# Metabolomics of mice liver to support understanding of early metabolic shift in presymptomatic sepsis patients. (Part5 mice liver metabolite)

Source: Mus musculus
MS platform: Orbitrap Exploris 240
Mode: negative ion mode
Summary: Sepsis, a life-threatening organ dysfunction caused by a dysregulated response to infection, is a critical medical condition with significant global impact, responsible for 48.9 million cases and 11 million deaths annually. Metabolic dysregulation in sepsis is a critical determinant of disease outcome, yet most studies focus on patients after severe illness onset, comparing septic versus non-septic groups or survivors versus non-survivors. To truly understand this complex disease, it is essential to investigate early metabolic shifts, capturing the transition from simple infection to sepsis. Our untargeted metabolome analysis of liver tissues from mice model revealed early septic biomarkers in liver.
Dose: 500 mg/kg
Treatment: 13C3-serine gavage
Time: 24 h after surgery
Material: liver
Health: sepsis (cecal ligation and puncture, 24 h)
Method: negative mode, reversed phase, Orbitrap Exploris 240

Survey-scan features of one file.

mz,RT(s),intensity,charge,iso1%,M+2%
351.056,320,1.5e5,1,19,-
151.027,320,1.4e5,-,-,-
482.918,320,1.3e5,-,-,-
346.064,320,1.1e5,-,-,-
346.162,320,9.9e4,-,-,-
287.082,320,6.7e4,-,-,-
354.130,320,5.9e4,-,-,-
374.961,320,5.6e4,-,-,-
423.997,320,5.2e4,-,-,-
373.037,320,5.1e4,-,-,-
131.035,321,2.5e5,-,-,-
202.072,321,1.4e5,-,-,-
290.118,321,6.8e4,-,-,-
204.079,321,6.4e4,-,-,-
275.958,321,5.9e4,-,-,-
387.189,321,5.6e4,-,-,-
292.131,322,3.5e5,1,14,-
721.401,322,2.8e5,1,36,-
288.146,322,1.2e5,-,-,-
316.152,322,7.0e4,-,-,-
430.210,322,6.1e4,-,-,-
255.900,322,5.1e4,-,-,-
330.167,322,8.4e4,-,-,-
387.225,322,5.7e4,-,-,-
238.858,323,1.0e5,-,-,-
248.887,323,9.4e4,-,-,-
312.095,323,9.0e4,-,-,-
301.131,323,7.2e4,-,-,-
380.083,323,6.6e4,1,19,-
163.929,323,5.5e4,-,-,-
292.167,324,3.1e5,1,12,-
378.134,324,1.6e5,-,-,-
257.914,324,8.6e4,-,-,-
373.221,325,3.9e5,1,18,-
221.843,325,1.5e5,-,-,-
193.877,325,8.3e4,-,-,-
229.874,325,2.5e5,-,-,-
205.840,325,2.1e5,-,-,-
170.833,325,1.2e5,-,-,-
163.847,325,7.6e4,-,-,-
